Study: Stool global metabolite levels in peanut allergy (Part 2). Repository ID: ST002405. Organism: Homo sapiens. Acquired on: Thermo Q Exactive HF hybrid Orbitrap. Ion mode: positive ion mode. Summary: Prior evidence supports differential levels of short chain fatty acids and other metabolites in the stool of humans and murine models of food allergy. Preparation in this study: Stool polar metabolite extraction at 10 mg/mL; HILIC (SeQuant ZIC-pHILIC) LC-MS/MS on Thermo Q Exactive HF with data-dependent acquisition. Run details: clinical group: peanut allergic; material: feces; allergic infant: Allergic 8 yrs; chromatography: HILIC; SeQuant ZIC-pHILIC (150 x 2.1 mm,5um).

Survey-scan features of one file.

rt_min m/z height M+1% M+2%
9.57 171.1496 1.9e5 - -
9.57 230.1398 1.5e5 - -
9.57 214.1075 1.5e5 - -
9.57 116.1483 1.5e5 - -
9.59 234.1441 6.7e5 15 -
9.59 227.1288 6.3e5 - -
9.59 248.1482 5.1e5 - -
9.59 267.1191 4.9e5 14 28
9.59 119.0496 4.7e5 - -
9.59 314.2068 4.6e5 - -
9.59 202.1433 4.1e5 - -
9.59 121.1016 4.1e5 - -
9.59 220.1177 3.6e5 - -
9.59 91.0550 3.3e5 - -
9.59 202.0821 3.1e5 - -
9.59 281.1480 2.9e5 - -
9.59 259.0923 2.6e5 - -
9.59 225.1237 2.4e5 - -
9.59 232.1534 2.2e5 - -
9.59 293.1150 2.0e5 - -
9.59 426.2098 1.9e5 - -
9.59 272.1232 1.9e5 - -
9.59 255.1348 1.8e5 - -
9.59 191.1066 1.8e5 - -
9.59 270.1071 1.8e5 - -
9.59 236.1283 1.7e5 - -
9.59 331.1849 1.6e5 - -
9.59 288.1062 1.6e5 - -
9.59 244.1551 1.5e5 - -
9.59 170.0816 1.4e5 - -
9.62 267.1216 4.2e5 17 -
9.62 366.1743 3.7e5 - -
9.62 210.0770 3.3e5 - -
9.62 156.0658 1.9e5 - -
9.62 181.1224 1.8e5 - -
9.62 228.0861 1.5e5 - -
9.62 248.1236 1.5e5 - -
9.62 282.1326 1.5e5 - -
9.62 95.0498 1.4e5 - -
9.62 235.1373 1.4e5 - -
9.62 208.1188 1.2e5 - -
9.62 236.1138 1.2e5 - -
9.62 318.1287 1.2e5 - -
9.65 256.0825 6.0e5 - -
9.65 258.0961 5.1e5 - -
9.65 234.1459 4.6e5 21 -
9.65 219.1230 3.9e5 - -
9.65 259.1301 3.2e5 - -
9.65 242.1035 3.2e5 - -
9.65 147.0444 3.1e5 - -
9.65 166.0868 2.9e5 - -
9.65 177.0873 2.5e5 - -
9.65 305.1331 2.5e5 - -
9.65 214.0703 2.4e5 - -
9.65 183.5922 2.4e5 - -
9.65 366.1780 2.3e5 - -
9.65 252.1089 2.3e5 - -
9.65 282.1351 1.6e5 - -
9.65 270.1095 1.6e5 - -
9.65 242.1123 1.5e5 - -
9.65 271.1391 1.5e5 - -
9.65 426.2143 1.5e5 - -
9.65 231.1715 1.5e5 - -
9.65 196.0975 1.3e5 - -
9.67 202.1445 4.5e5 - -
9.67 182.0366 3.7e5 - -
9.67 225.0882 3.4e5 - -
9.67 242.1011 3.1e5 - -
9.67 259.1276 2.9e5 - -
9.67 281.1511 2.6e5 - -
9.67 137.0349 2.5e5 - -
9.67 225.0862 2.5e5 - -
9.67 252.1068 2.0e5 - -
9.67 305.1358 1.7e5 - -
9.67 259.0937 1.6e5 - -
9.67 251.1166 1.4e5 - -
9.67 74.0972 1.2e5 - -
9.69 144.1024 6.2e5 - -
9.69 138.0189 4.9e5 - -
9.69 258.0985 4.8e5 - -
9.69 214.0718 3.8e5 - -
9.69 89.1080 2.7e5 - -
9.69 202.0830 2.6e5 - -
9.69 286.1887 2.5e5 - -
9.69 337.1631 2.4e5 - -
9.69 201.1130 2.3e5 - -
9.69 288.2018 2.0e5 - -
9.69 191.1055 1.7e5 - -
9.69 317.2173 1.4e5 - -
9.69 181.0976 1.3e5 - -
9.69 137.0796 1.3e5 - -
9.69 164.0745 1.2e5 - -
9.71 114.0920 7.3e5 - -
9.71 256.0805 7.1e5 - -
9.71 204.1239 5.6e5 - -
9.71 146.0818 5.0e5 - -
9.71 286.1860 3.2e5 - -
9.71 244.0780 3.1e5 - -
9.71 253.1170 3.1e5 - -
9.71 192.1227 2.8e5 - -
9.71 190.1438 2.4e5 - -
9.71 241.1194 2.1e5 - -
9.71 137.0352 2.0e5 - -
9.71 176.5847 1.9e5 - -
9.71 323.1982 1.7e5 - -
9.71 124.0395 1.6e5 - -
9.71 229.0828 1.6e5 - -
9.71 342.1533 1.5e5 - -
9.71 275.1252 1.3e5 - -
9.74 230.1126 7.1e5 - -
9.74 171.1129 4.0e5 - -
9.74 201.0873 2.0e5 - -
9.74 216.0979 2.0e5 - -
9.74 273.1091 1.9e5 - -
9.74 227.1019 1.8e5 - -
9.74 371.1909 1.7e5 - -
9.74 213.1235 1.7e5 - -
9.74 234.0765 1.7e5 - -
9.74 297.1460 1.6e5 - -
9.74 172.0970 1.3e5 - -
9.74 270.0959 1.2e5 - -
9.77 245.1123 6.7e5 12 -
9.77 216.1050 2.0e5 - -
9.77 243.1350 1.9e5 - -
9.77 198.0873 1.8e5 - -
9.77 195.1124 1.8e5 - -
9.77 159.0446 1.7e5 - -
9.77 296.1703 1.6e5 - -
9.77 273.1432 1.3e5 - -
9.77 90.0920 1.3e5 - -
9.79 267.1350 4.8e5 16 -
9.79 186.0767 3.9e5 - -
9.79 384.2110 2.6e5 - -
9.79 288.2045 2.4e5 - -
9.79 199.1189 2.4e5 - -
9.79 243.1328 2.3e5 - -
9.79 215.1399 1.9e5 - -
9.79 146.9807 1.7e5 - -
9.79 141.0663 1.6e5 - -
9.79 217.1179 1.6e5 - -
9.79 329.1702 1.6e5 - -
9.79 301.1771 1.6e5 - -
9.79 242.0649 1.5e5 - -
9.79 288.1185 1.4e5 - -
9.79 323.1841 1.4e5 - -
9.79 266.1375 1.3e5 - -
9.79 378.2099 1.3e5 - -
9.79 255.1326 1.3e5 - -
9.81 329.1832 7.0e5 18 -
9.81 244.0800 6.9e5 18 -
9.81 257.1142 6.5e5 - -
9.81 158.0816 6.2e5 - -
9.81 161.0919 5.9e5 - -
9.81 178.1075 5.9e5 - -
9.81 169.0974 5.2e5 - -
9.81 260.1956 3.9e5 - -
9.81 144.9826 3.8e5 - -
9.81 240.0877 3.4e5 - -
9.81 232.1297 2.7e5 - -
9.81 244.1299 2.5e5 - -
9.81 253.1194 2.4e5 - -
9.81 321.1566 2.4e5 - -
9.81 274.1383 2.1e5 - -
9.81 278.1218 2.0e5 - -
9.81 234.0776 1.9e5 - -
9.81 195.1136 1.9e5 - -
9.81 164.1284 1.9e5 - -
9.81 323.1590 1.7e5 - -
9.81 301.1743 1.6e5 - -
9.81 214.0905 1.6e5 - -
9.81 205.0896 1.6e5 - -
9.81 260.1493 1.6e5 - -
9.81 292.1386 1.4e5 - -
9.81 264.1083 1.4e5 - -
9.81 270.0988 1.3e5 - -
9.81 114.0555 1.3e5 - -
9.81 414.2212 1.3e5 - -
9.81 238.1287 1.2e5 - -
9.84 257.1119 7.1e5 - -
9.84 160.0616 7.1e5 - -
9.84 329.1803 6.8e5 - -
9.84 260.1981 3.6e5 - -
9.84 252.1219 2.8e5 - -
9.84 240.0858 2.7e5 - -
9.84 304.1515 1.9e5 - -
9.84 144.0659 1.8e5 - -
9.84 341.1349 1.8e5 - -
9.84 315.1647 1.7e5 - -
9.84 145.1056 1.7e5 - -
9.84 231.0975 1.6e5 - -
9.87 251.1401 5.7e5 - -
9.87 267.1327 4.6e5 - -
9.87 322.1513 4.2e5 - -
9.87 285.1569 4.2e5 - -
9.87 285.1541 3.8e5 - -
9.87 198.0764 3.7e5 - -
9.87 290.1331 3.5e5 - -
9.87 343.1877 2.9e5 - -
9.87 202.1080 2.8e5 - -
9.87 299.1586 2.7e5 - -
